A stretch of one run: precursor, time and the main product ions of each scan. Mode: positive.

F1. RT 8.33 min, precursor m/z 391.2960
[71.053]=30
[83.084]=15
[86.978]=27
[149.098]=30
[193.057]=42
[219.121]=17
[236.066]=16
[240.931]=18
[264.255]=19
[271.099]=16
[301.159]=16
[303.234]=20
[309.139]=16
[309.257]=100
[309.272]=54
[310.260]=31
[322.166]=17
[329.173]=30
[335.194]=18
[345.287]=25
[351.156]=30
[351.173]=65

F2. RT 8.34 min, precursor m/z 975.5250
[228.100]=6
[458.911]=10
[501.194]=4
[514.365]=6
[620.310]=4
[628.186]=4
[654.368]=5
[667.351]=4
[668.414]=7
[672.204]=9
[674.939]=5
[679.948]=6
[707.360]=11
[721.270]=6
[799.006]=6
[831.874]=5
[836.926]=5
[851.003]=5
[934.947]=5
[935.324]=6
[957.639]=8
[975.516]=100

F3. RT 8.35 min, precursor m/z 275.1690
[83.091]=39
[95.051]=31
[105.072]=35
[117.066]=60
[123.025]=31
[132.082]=48
[135.118]=44
[147.070]=32
[153.024]=49
[159.120]=68
[161.068]=100
[166.989]=48
[173.093]=59
[194.082]=53
[195.117]=32
[215.179]=32
[216.098]=37
[226.078]=39
[246.142]=39
[258.149]=52
[259.135]=57
[261.161]=35

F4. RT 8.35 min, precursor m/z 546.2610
[93.076]=38
[150.067]=30
[172.027]=44
[173.128]=41
[189.168]=33
[218.876]=32
[229.997]=95
[233.174]=33
[235.146]=100
[260.949]=35
[319.009]=32
[349.656]=30
[375.140]=41
[376.271]=38
[388.706]=48
[390.180]=30
[416.251]=32
[446.907]=49
[478.228]=32
[484.319]=33
[505.305]=32
[505.338]=41

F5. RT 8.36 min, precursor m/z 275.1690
[101.021]=34
[105.031]=36
[105.040]=57
[105.069]=45
[105.074]=43
[106.077]=47
[134.110]=27
[137.067]=54
[144.108]=25
[146.110]=34
[147.112]=26
[149.047]=37
[159.114]=35
[161.073]=33
[187.138]=31
[217.176]=27
[225.875]=45
[234.133]=38
[246.124]=50
[246.135]=100
[258.126]=43
[275.166]=64

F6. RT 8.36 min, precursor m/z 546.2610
[147.045]=33
[221.088]=48
[245.115]=37
[260.067]=44
[267.182]=54
[305.180]=37
[310.236]=39
[379.130]=50
[387.258]=41
[391.247]=44
[396.322]=57
[397.091]=100
[402.269]=33
[417.236]=33
[418.156]=33
[431.669]=39
[476.155]=54
[479.747]=33
[505.291]=33
[507.750]=33
[511.269]=33

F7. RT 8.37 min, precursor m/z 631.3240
[126.065]=4
[233.167]=6
[266.169]=3
[327.166]=100
[327.190]=10
[328.163]=15
[328.182]=7
[343.675]=13
[350.246]=6
[360.152]=8
[366.175]=6
[401.178]=6
[411.155]=5
[412.199]=12
[487.129]=4
[501.901]=3
[511.207]=4
[588.381]=4
[595.339]=4
[596.167]=4
[623.812]=4
[631.316]=21

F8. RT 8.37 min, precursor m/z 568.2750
[142.092]=59
[257.125]=85
[266.190]=49
[271.154]=46
[287.012]=62
[297.002]=46
[305.171]=54
[339.215]=72
[341.192]=100
[351.179]=46
[356.850]=77
[358.240]=54
[367.186]=51
[395.155]=46
[407.204]=67
[434.328]=64
[456.168]=46
[505.378]=62
[552.051]=67

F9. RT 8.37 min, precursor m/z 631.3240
[219.159]=5
[227.148]=5
[265.114]=14
[269.068]=6
[270.146]=6
[281.235]=6
[296.045]=5
[320.216]=5
[327.168]=100
[327.185]=20
[328.171]=9
[346.771]=6
[354.220]=5
[358.180]=12
[374.105]=9
[377.095]=6
[470.166]=11
[534.793]=7
[571.321]=12
[604.779]=5
[615.350]=10
[631.326]=41

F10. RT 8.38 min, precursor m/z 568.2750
[178.135]=24
[243.134]=21
[256.995]=24
[263.017]=21
[272.137]=20
[277.130]=26
[310.987]=20
[358.677]=23
[362.657]=23
[366.987]=31
[370.266]=21
[389.279]=24
[400.086]=21
[408.720]=100
[410.182]=21
[440.858]=29
[447.265]=36
[470.164]=31
[474.740]=28
[492.308]=23
[502.229]=22
[559.846]=40

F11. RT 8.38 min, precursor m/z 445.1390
[93.072]=6
[107.089]=6
[143.088]=7
[152.068]=10
[178.114]=7
[193.128]=9
[205.019]=7
[229.146]=6
[233.015]=7
[258.827]=6
[273.970]=9
[310.141]=10
[313.136]=7
[345.207]=6
[359.096]=9
[363.325]=18
[364.080]=15
[364.228]=11
[371.131]=7
[405.190]=8
[409.258]=100
[418.954]=7

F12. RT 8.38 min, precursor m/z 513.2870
[128.148]=33
[164.042]=91
[167.056]=31
[172.061]=40
[207.059]=28
[228.225]=28
[229.047]=33
[246.125]=28
[301.068]=29
[352.189]=33
[385.428]=40
[401.183]=33
[413.226]=32
[413.805]=28
[415.320]=35
[429.194]=29
[432.146]=28
[437.144]=29
[451.239]=36
[466.069]=45
[495.274]=37
[513.283]=100

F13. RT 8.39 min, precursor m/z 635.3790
[131.084]=23
[153.125]=17
[158.054]=21
[207.064]=100
[240.075]=20
[265.114]=42
[309.177]=21
[327.292]=31
[386.178]=18
[407.224]=23
[413.110]=37
[456.344]=17
[461.190]=28
[511.023]=18
[553.326]=20
[565.190]=30
[575.297]=23
[590.384]=24
[594.296]=32
[595.249]=29
[599.452]=28
[630.831]=30

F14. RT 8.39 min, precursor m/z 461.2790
[136.046]=32
[163.117]=39
[218.196]=47
[219.129]=98
[235.111]=69
[249.150]=50
[262.170]=32
[267.193]=100
[291.167]=42
[334.037]=45
[339.105]=56
[348.246]=50
[355.157]=35
[358.693]=42
[374.260]=89
[374.704]=84
[378.238]=37
[398.289]=35
[420.188]=52
[421.142]=40
[421.208]=79
[431.131]=34

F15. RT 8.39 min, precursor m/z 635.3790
[149.027]=28
[207.065]=100
[265.097]=26
[265.108]=40
[265.126]=25
[299.072]=17
[315.125]=20
[381.200]=29
[395.112]=27
[417.054]=16
[430.186]=22
[450.228]=16
[460.179]=16
[524.141]=16
[524.767]=18
[526.969]=16
[534.947]=42
[555.418]=19
[561.138]=31
[563.735]=20
[619.172]=18
[619.195]=24

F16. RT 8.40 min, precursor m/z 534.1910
[113.059]=37
[166.125]=52
[188.101]=42
[191.140]=39
[200.147]=40
[241.783]=40
[243.173]=37
[263.113]=49
[265.112]=54
[274.103]=45
[285.093]=37
[285.138]=42
[292.035]=43
[329.149]=43
[348.233]=43
[382.874]=57
[403.203]=60
[456.784]=75
[476.179]=100
[493.303]=87
[494.348]=54
[505.372]=52

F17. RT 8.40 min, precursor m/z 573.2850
[100.110]=45
[112.039]=74
[161.098]=40
[184.104]=53
[227.095]=35
[274.150]=39
[281.254]=47
[293.213]=32
[377.249]=37
[386.185]=40
[398.718]=55
[433.027]=32
[447.046]=45
[493.094]=60
[515.223]=42
[517.753]=40
[526.284]=42
[532.028]=98
[534.114]=93
[539.778]=100
[551.312]=37
[557.206]=39

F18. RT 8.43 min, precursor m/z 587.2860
[133.984]=39
[187.131]=37
[213.089]=40
[275.067]=66
[362.213]=33
[369.242]=76
[373.159]=31
[416.970]=33
[420.077]=56
[428.243]=43
[432.235]=63
[464.266]=46
[512.010]=36
[514.291]=44
[546.942]=56
[549.349]=57
[558.285]=100
[558.308]=95
[558.801]=45
[570.295]=36
[578.306]=36
[579.319]=34

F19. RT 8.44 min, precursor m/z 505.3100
[100.112]=19
[103.077]=13
[211.180]=15
[221.085]=14
[246.123]=13
[247.769]=13
[297.194]=16
[305.258]=18
[311.092]=16
[319.234]=19
[352.149]=15
[388.292]=14
[395.909]=13
[402.116]=13
[403.207]=19
[415.039]=14
[439.354]=19
[446.946]=28
[465.243]=16
[465.289]=14
[469.159]=14
[505.312]=100

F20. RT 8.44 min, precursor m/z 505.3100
[100.111]=100
[111.080]=15
[128.081]=18
[223.143]=17
[242.938]=57
[266.101]=19
[278.128]=15
[287.074]=15
[303.273]=42
[309.152]=15
[319.184]=22
[337.120]=27
[350.243]=19
[377.223]=18
[382.198]=16
[399.739]=24
[413.241]=18
[414.962]=25
[443.671]=15
[464.211]=19
[464.309]=15
[465.200]=27

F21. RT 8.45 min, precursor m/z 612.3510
[73.066]=45
[89.062]=55
[133.089]=100
[175.100]=39
[177.119]=34
[191.115]=45
[192.173]=31
[209.117]=39
[258.044]=43
[263.187]=32
[265.159]=35
[270.151]=31
[318.150]=31
[338.243]=39
[389.197]=39
[415.362]=36
[452.119]=31
[498.082]=32
[549.993]=44
[551.317]=52
[595.189]=34
[595.328]=32

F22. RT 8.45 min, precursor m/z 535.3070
[127.069]=40
[156.140]=60
[251.130]=40
[272.170]=42
[279.156]=46
[319.203]=100
[355.218]=73
[359.219]=40
[371.181]=44
[372.731]=69
[374.092]=48
[375.218]=48
[392.242]=61
[411.172]=40
[413.807]=48
[415.236]=69
[440.886]=90
[445.316]=48
[453.281]=46
[460.152]=40
[462.323]=63
[483.119]=50

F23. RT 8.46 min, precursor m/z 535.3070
[128.091]=24
[157.098]=15
[183.074]=15
[195.095]=15
[205.157]=15
[230.120]=17
[255.128]=29
[311.126]=15
[313.125]=16
[322.174]=25
[327.169]=18
[337.860]=18
[393.142]=19
[403.283]=17
[414.201]=15
[448.093]=17
[450.196]=17
[491.292]=17
[494.170]=17
[495.203]=16
[497.207]=41
[535.309]=100

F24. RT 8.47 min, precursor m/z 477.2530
[119.045]=36
[137.103]=37
[138.127]=30
[141.069]=43
[186.085]=36
[211.153]=34
[215.142]=42
[216.004]=39
[248.145]=45
[250.178]=40
[288.229]=39
[293.144]=46
[305.147]=34
[316.147]=34
[370.290]=39
[374.169]=55
[396.111]=61
[397.328]=100
[398.321]=30
[420.184]=30
[431.242]=46
[437.207]=46

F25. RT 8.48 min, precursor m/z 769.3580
[312.130]=3
[343.190]=3
[441.214]=3
[458.181]=3
[479.104]=3
[503.931]=3
[505.294]=3
[506.923]=4
[543.666]=3
[565.307]=4
[623.324]=3
[625.204]=3
[628.051]=3
[661.235]=3
[676.684]=4
[685.429]=6
[728.355]=3
[729.292]=4
[750.040]=4
[752.307]=3
[753.419]=5
[769.363]=100

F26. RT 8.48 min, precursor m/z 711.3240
[168.107]=3
[423.199]=100
[423.220]=25
[424.202]=8
[424.221]=6
[426.772]=3

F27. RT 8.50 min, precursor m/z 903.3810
[113.112]=12
[311.143]=15
[327.082]=10
[327.108]=23
[346.080]=10
[348.186]=20
[556.337]=9
[572.284]=11
[579.281]=11
[599.255]=10
[615.236]=100
[615.264]=53
[616.231]=36
[616.357]=18
[673.342]=9
[746.277]=11
[746.396]=9
[765.472]=9
[793.180]=10
[809.424]=9
[818.111]=10
[885.384]=35

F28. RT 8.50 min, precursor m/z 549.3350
[216.071]=75
[249.921]=36
[266.087]=39
[271.166]=59
[281.847]=39
[283.069]=71
[289.292]=37
[296.207]=37
[300.118]=36
[311.111]=36
[382.265]=41
[414.269]=50
[435.185]=100
[452.276]=43
[466.201]=39
[488.307]=61
[506.310]=43
[515.307]=50
[518.251]=48
[523.407]=43
[532.411]=37
[537.300]=73

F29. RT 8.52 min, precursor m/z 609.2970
[109.073]=24
[182.071]=25
[219.088]=36
[268.150]=25
[286.131]=33
[316.103]=62
[321.231]=24
[321.241]=25
[322.241]=100
[327.174]=80
[338.098]=28
[343.187]=25
[382.256]=32
[392.461]=38
[428.227]=27
[435.003]=32
[451.207]=25
[454.856]=24
[491.709]=29
[510.197]=24
[580.276]=36
[587.168]=33

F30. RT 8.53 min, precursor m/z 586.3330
[113.113]=39
[197.084]=40
[223.097]=40
[230.045]=39
[235.143]=40
[251.126]=49
[255.135]=68
[263.134]=46
[280.182]=44
[304.154]=79
[359.146]=72
[423.249]=39
[443.263]=81
[455.293]=98
[459.069]=53
[467.225]=42
[474.271]=100
[542.346]=40
[546.278]=89
[549.303]=51
[564.363]=91
[579.320]=75

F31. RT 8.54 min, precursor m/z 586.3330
[70.064]=26
[89.062]=55
[159.104]=39
[163.072]=23
[199.097]=25
[209.123]=43
[221.149]=26
[246.153]=55
[277.855]=27
[299.139]=69
[330.142]=25
[377.147]=28
[379.300]=29
[436.141]=23
[460.272]=25
[504.302]=89
[540.345]=28
[545.282]=53
[564.313]=34
[569.012]=26
[578.815]=43
[586.336]=100

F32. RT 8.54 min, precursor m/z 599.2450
[101.101]=3
[117.077]=5
[117.088]=8
[117.096]=10
[142.942]=10
[175.138]=5
[195.067]=4
[213.091]=3
[230.861]=4
[301.079]=4
[301.118]=3
[311.127]=100
[312.121]=4
[312.133]=13
[312.146]=12
[322.182]=3
[382.134]=3
[387.054]=7
[431.083]=7
[564.408]=4

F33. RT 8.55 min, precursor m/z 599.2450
[111.079]=3
[115.074]=6
[116.994]=3
[117.089]=13
[176.137]=8
[235.121]=3
[278.152]=5
[303.147]=3
[311.125]=100
[312.133]=12
[322.252]=3
[327.098]=3
[337.120]=3
[343.135]=3
[390.682]=4
[435.060]=4
[436.242]=4
[444.114]=3
[444.127]=4
[454.288]=5
[467.234]=4
[593.932]=7

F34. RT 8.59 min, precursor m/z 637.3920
[125.136]=33
[142.943]=30
[177.094]=100
[192.107]=41
[229.122]=28
[316.146]=33
[320.265]=37
[321.251]=26
[321.265]=54
[332.916]=26
[339.207]=41
[343.133]=28
[343.141]=69
[345.228]=26
[493.245]=66
[503.271]=29
[525.132]=37
[551.270]=41
[579.297]=28
[609.330]=38
[612.665]=27
[635.311]=30

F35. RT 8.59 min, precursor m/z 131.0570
[65.039]=9
[69.992]=6
[72.932]=10
[77.039]=7
[80.966]=5
[86.942]=6
[90.048]=6
[91.055]=100
[95.954]=6
[97.963]=8
[98.966]=22
[115.048]=10
[115.055]=6
[115.067]=10
[116.064]=19
[117.061]=10
[117.069]=7
[124.968]=48
[126.961]=5

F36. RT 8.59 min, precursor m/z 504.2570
[187.156]=8
[243.150]=16
[271.146]=30
[272.138]=15
[275.165]=8
[300.138]=8
[303.158]=100
[313.197]=8
[316.338]=11
[317.180]=18
[332.173]=13
[335.190]=30
[336.193]=17
[345.180]=21
[347.975]=8
[363.182]=65
[363.203]=11
[364.180]=15
[367.219]=11
[377.220]=13
[405.077]=8
[458.202]=11

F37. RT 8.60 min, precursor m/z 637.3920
[105.070]=42
[245.126]=52
[258.158]=42
[299.144]=34
[321.243]=66
[323.160]=95
[337.074]=32
[339.118]=42
[339.190]=34
[411.678]=32
[435.245]=76
[443.238]=32
[452.892]=36
[467.270]=37
[509.883]=34
[515.925]=34
[517.748]=46
[553.240]=34
[592.277]=100
[597.211]=59
[597.265]=37
[597.329]=37

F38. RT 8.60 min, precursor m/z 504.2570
[194.077]=10
[243.139]=15
[248.185]=14
[248.205]=10
[251.056]=11
[275.170]=15
[303.152]=15
[303.170]=25
[304.159]=13
[335.187]=22
[336.190]=16
[337.112]=14
[338.124]=10
[345.166]=15
[353.209]=10
[363.182]=100
[364.188]=43
[367.206]=14
[395.215]=12
[422.944]=12
[455.240]=15
[465.268]=16

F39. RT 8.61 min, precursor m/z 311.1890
[65.041]=48
[83.087]=98
[100.113]=50
[109.097]=82
[121.103]=54
[130.072]=69
[135.079]=52
[141.090]=46
[161.068]=50
[167.170]=52
[183.180]=74
[191.146]=100
[196.108]=52
[201.130]=70
[205.128]=50
[219.146]=94
[225.123]=76
[230.123]=56
[251.173]=57
[294.286]=80
[296.090]=48
[311.192]=52

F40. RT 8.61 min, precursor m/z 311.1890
[67.061]=36
[100.108]=49
[119.092]=49
[124.057]=100
[124.122]=28
[125.108]=53
[135.120]=69
[145.074]=49
[145.101]=36
[148.126]=41
[151.114]=36
[159.081]=31
[163.113]=84
[191.153]=44
[198.145]=45
[200.105]=30
[219.141]=49
[226.095]=30
[234.159]=27
[256.090]=28
[269.173]=45
[271.161]=36

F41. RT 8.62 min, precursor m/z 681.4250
[143.107]=11
[189.037]=7
[212.111]=9
[220.127]=6
[233.156]=11
[275.200]=7
[282.139]=6
[293.127]=6
[323.252]=8
[359.119]=18
[361.256]=9
[423.995]=7
[444.076]=6
[478.175]=10
[558.204]=7
[559.964]=11
[564.039]=19
[612.314]=7
[621.269]=8
[641.247]=8
[676.681]=7
[681.422]=100

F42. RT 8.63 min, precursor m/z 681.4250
[194.133]=13
[307.191]=13
[337.112]=12
[343.129]=10
[344.135]=12
[345.136]=12
[350.229]=10
[359.214]=17
[393.205]=14
[405.185]=10
[408.160]=10
[432.805]=12
[447.337]=24
[482.136]=14
[492.961]=15
[504.365]=12
[571.662]=11
[637.349]=19
[640.870]=17
[645.307]=11
[653.924]=47
[681.419]=100

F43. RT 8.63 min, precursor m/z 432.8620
[95.087]=7
[98.982]=100
[98.989]=61
[153.128]=9
[187.158]=7
[191.115]=11
[194.975]=10
[208.951]=21
[216.066]=7
[246.180]=8
[255.154]=6
[287.105]=7
[293.231]=21
[316.176]=7
[350.074]=6
[360.283]=8
[390.321]=7
[391.277]=9
[392.157]=7
[404.779]=7
[414.327]=6
[415.159]=8

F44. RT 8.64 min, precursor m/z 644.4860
[127.081]=7
[202.132]=4
[242.286]=100
[243.284]=20
[244.291]=3
[316.201]=4
[323.200]=3
[343.117]=4
[421.226]=6
[435.347]=3
[441.149]=4
[481.272]=3
[481.303]=5
[518.206]=4
[520.298]=9
[523.511]=5
[563.433]=6
[581.332]=9
[603.382]=8
[619.294]=4
[626.320]=3
[627.455]=3

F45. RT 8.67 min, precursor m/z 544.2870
[128.034]=14
[128.068]=11
[142.081]=15
[144.074]=11
[148.050]=11
[203.060]=43
[206.159]=32
[227.085]=26
[232.946]=12
[283.215]=22
[290.082]=76
[290.091]=25
[291.085]=24
[364.253]=42
[382.255]=100
[382.278]=39
[383.267]=47
[384.120]=13
[443.372]=11
[445.523]=12
[448.243]=11
[451.651]=44

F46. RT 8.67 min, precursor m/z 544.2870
[100.982]=21
[123.117]=45
[157.102]=21
[203.050]=39
[226.037]=61
[281.174]=20
[290.081]=57
[290.096]=40
[323.117]=19
[328.157]=22
[345.137]=41
[373.002]=26
[381.247]=30
[382.257]=100
[383.158]=20
[398.197]=20
[418.259]=21
[428.296]=29
[445.270]=19
[463.119]=23
[468.853]=24
[526.308]=21

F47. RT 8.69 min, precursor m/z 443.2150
[167.113]=22
[213.131]=7
[227.092]=7
[229.057]=7
[235.142]=10
[275.070]=18
[300.142]=13
[301.112]=12
[305.159]=7
[308.908]=11
[314.158]=8
[317.133]=18
[321.138]=35
[321.150]=13
[335.180]=16
[362.164]=100
[362.185]=27
[387.104]=7
[393.193]=10
[403.162]=16
[407.122]=7
[443.212]=37

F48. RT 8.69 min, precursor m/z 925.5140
[265.122]=5
[477.341]=3
[531.945]=7
[580.793]=6
[587.828]=6
[591.291]=4
[596.774]=4
[620.975]=5
[651.725]=3
[739.001]=4
[746.486]=5
[766.704]=6
[769.401]=5
[780.394]=8
[803.436]=6
[826.734]=4
[844.977]=5
[845.412]=4
[875.748]=3
[885.973]=5
[908.855]=7
[925.507]=100

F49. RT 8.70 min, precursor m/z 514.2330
[117.966]=95
[125.127]=32
[141.073]=32
[194.006]=41
[215.182]=38
[217.101]=65
[221.125]=81
[236.167]=38
[270.117]=54
[297.165]=36
[305.178]=38
[345.170]=65
[358.866]=32
[392.030]=41
[397.188]=32
[402.697]=100
[415.232]=41
[451.245]=71
[462.218]=32
[473.214]=43
[473.334]=56
[475.066]=46

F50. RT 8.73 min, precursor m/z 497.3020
[121.073]=100
[147.079]=40
[152.111]=43
[153.130]=72
[260.128]=53
[276.217]=40
[279.224]=45
[280.257]=43
[295.996]=49
[356.250]=47
[357.167]=49
[375.149]=85
[379.236]=43
[381.165]=55
[395.445]=43
[397.240]=43
[398.892]=51
[400.193]=43
[431.277]=47
[456.216]=53
[462.275]=43
[480.256]=62

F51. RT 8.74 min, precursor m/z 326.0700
[83.092]=33
[97.102]=49
[97.106]=100
[100.075]=65
[107.084]=39
[114.087]=31
[119.085]=34
[123.116]=76
[136.095]=39
[154.943]=35
[168.096]=33
[173.100]=31
[175.080]=65
[179.044]=31
[187.110]=31
[189.090]=54
[226.872]=34
[245.038]=39
[271.202]=31
[285.100]=55
[285.118]=34
[285.209]=94

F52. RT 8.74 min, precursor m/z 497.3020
[95.086]=26
[99.049]=48
[143.905]=26
[174.944]=33
[190.015]=43
[203.079]=26
[233.985]=26
[280.241]=37
[292.057]=30
[293.143]=25
[300.129]=41
[312.175]=31
[313.698]=26
[320.981]=30
[327.191]=30
[331.696]=39
[375.155]=100
[399.161]=35
[410.131]=31
[415.062]=42
[456.279]=39
[456.292]=30

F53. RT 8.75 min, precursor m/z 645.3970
[115.110]=37
[133.089]=49
[175.082]=35
[181.101]=37
[217.122]=100
[282.927]=44
[289.016]=35
[325.235]=51
[343.137]=37
[344.090]=95
[353.134]=37
[365.683]=63
[475.917]=35
[480.924]=37
[483.075]=35
[520.978]=93
[564.943]=40
[568.270]=40
[596.277]=37
[599.395]=37
[600.289]=40
[640.850]=75

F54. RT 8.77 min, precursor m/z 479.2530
[125.122]=4
[144.062]=4
[213.087]=4
[256.959]=4
[279.253]=4
[284.952]=13
[298.028]=7
[299.000]=6
[299.019]=3
[315.038]=4
[315.198]=5
[337.115]=5
[354.167]=4
[366.119]=4
[371.218]=100
[372.216]=9
[372.230]=11
[381.096]=3
[398.115]=23
[416.340]=3
[421.245]=7
[436.219]=5

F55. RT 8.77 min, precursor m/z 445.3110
[145.066]=24
[165.015]=12
[223.865]=11
[232.052]=12
[235.077]=18
[235.128]=22
[241.156]=13
[263.125]=10
[317.133]=18
[321.144]=22
[322.148]=100
[323.126]=17
[323.141]=71
[345.082]=20
[359.160]=45
[363.161]=15
[363.179]=12
[364.168]=30
[364.248]=12
[405.170]=12
[427.213]=16
[428.304]=17

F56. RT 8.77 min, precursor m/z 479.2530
[161.136]=3
[284.948]=5
[357.075]=5
[371.221]=100
[372.224]=13
[398.109]=11
[398.130]=8
[436.222]=10

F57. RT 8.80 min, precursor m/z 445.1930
[129.088]=11
[175.113]=13
[263.106]=19
[314.072]=13
[317.110]=12
[321.139]=29
[322.121]=30
[322.142]=100
[323.135]=29
[323.186]=14
[325.198]=11
[331.147]=12
[362.159]=11
[363.158]=19
[371.179]=13
[377.246]=14
[384.220]=22
[387.177]=14
[399.283]=12
[405.196]=22
[408.199]=11
[427.279]=12

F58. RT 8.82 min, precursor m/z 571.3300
[58.030]=45
[104.111]=50
[112.117]=67
[131.047]=50
[255.153]=48
[278.921]=48
[293.205]=57
[304.851]=50
[340.767]=67
[357.158]=50
[357.207]=55
[361.150]=55
[381.168]=74
[386.038]=69
[404.241]=62
[448.243]=71
[473.198]=48
[484.127]=64
[501.149]=100
[503.234]=48
[504.209]=48
[543.781]=50

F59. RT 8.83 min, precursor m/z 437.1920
[124.040]=34
[133.105]=58
[136.087]=46
[153.088]=54
[161.131]=32
[161.965]=37
[194.113]=32
[205.156]=46
[263.179]=34
[267.136]=40
[309.144]=38
[311.278]=42
[323.149]=37
[328.128]=32
[337.756]=43
[346.708]=58
[351.181]=63
[354.797]=51
[391.313]=32
[393.116]=52
[402.759]=100
[419.265]=43

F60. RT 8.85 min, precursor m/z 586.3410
[100.115]=56
[126.100]=47
[163.079]=91
[199.176]=100
[200.955]=47
[247.155]=62
[247.170]=69
[256.097]=51
[289.020]=64
[302.145]=62
[315.059]=49
[343.081]=58
[390.114]=44
[412.119]=44
[421.177]=53
[423.117]=44
[423.178]=44
[440.743]=47
[454.114]=56
[501.122]=47
[503.393]=53
[569.317]=47

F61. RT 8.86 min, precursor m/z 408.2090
[125.943]=6
[127.078]=7
[151.002]=8
[163.151]=6
[185.048]=6
[198.968]=7
[203.031]=6
[206.170]=7
[221.155]=7
[225.084]=12
[253.073]=6
[266.133]=6
[267.124]=41
[270.157]=5
[285.077]=8
[287.219]=6
[321.047]=7
[326.176]=9
[326.841]=7
[363.341]=8
[367.153]=100
[377.328]=5

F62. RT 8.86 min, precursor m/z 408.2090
[122.111]=5
[147.078]=4
[157.096]=6
[181.095]=4
[204.985]=9
[214.140]=4
[225.088]=6
[226.011]=4
[233.099]=8
[267.125]=31
[281.138]=8
[292.151]=12
[309.162]=8
[321.056]=6
[327.175]=7
[367.151]=100
[367.174]=20
[368.159]=7
[368.174]=4
[373.195]=5
[381.197]=5
[391.331]=4

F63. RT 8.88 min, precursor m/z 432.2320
[144.995]=9
[185.137]=10
[203.146]=30
[231.138]=74
[232.132]=9
[232.148]=22
[241.124]=10
[250.152]=10
[259.129]=14
[263.171]=100
[264.172]=16
[268.131]=21
[291.158]=54
[291.167]=36
[295.193]=32
[301.157]=9
[323.179]=11
[345.175]=10
[355.217]=13
[356.216]=15
[378.208]=9
[383.218]=8

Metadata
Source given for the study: cover crops
Preparation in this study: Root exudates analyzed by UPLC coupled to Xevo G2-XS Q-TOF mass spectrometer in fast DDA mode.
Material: root exudate
Title: CoverCrop RootExudates LCMS/MS DDA
